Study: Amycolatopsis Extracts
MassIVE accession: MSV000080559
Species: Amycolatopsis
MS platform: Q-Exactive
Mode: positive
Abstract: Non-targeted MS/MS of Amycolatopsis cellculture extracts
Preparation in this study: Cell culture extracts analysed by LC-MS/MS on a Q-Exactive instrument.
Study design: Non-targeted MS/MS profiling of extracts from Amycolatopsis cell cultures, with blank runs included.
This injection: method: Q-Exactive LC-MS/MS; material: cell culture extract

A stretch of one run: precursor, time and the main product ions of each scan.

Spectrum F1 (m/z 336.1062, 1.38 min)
173.0212 (30), 190.0476 (100), 336.1068 (25)

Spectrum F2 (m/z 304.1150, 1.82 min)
115.0366 (82), 182.0577 (2), 212.0682 (11), 304.1150 (100)

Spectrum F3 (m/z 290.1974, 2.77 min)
109.1012 (1), 164.0932 (32), 218.1403 (13), 290.1971 (100)

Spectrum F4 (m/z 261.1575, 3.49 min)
81.0341 (3), 81.0702 (2), 82.0456 (2), 85.0650 (2), 86.0966 (2), 87.0267 (2), 125.0965 (2), 135.1184 (2), 136.0761 (3), 137.1327 (2), 157.1045 (4), 167.1498 (2), 172.1118 (3), 189.1642 (2), 198.1854 (3), 215.1210 (2), 216.1944 (2), 243.1013 (2), 261.1578 (100)

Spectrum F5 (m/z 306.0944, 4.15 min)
140.0683 (2), 189.0160 (100), 250.1803 (16), 306.0944 (49)

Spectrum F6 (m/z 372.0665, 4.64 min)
98.9843 (100), 174.9922 (39), 251.0000 (24), 327.0079 (10)

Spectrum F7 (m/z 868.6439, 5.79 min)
178.1594 (2), 204.1749 (30), 222.1856 (6), 302.1512 (100), 868.6438 (15)

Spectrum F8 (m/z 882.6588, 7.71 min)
178.1591 (2), 204.1748 (31), 222.1854 (6), 302.1510 (100), 882.6586 (16)

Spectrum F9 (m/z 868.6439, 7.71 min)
204.1748 (27), 222.1853 (6), 302.1511 (100), 868.6429 (18)
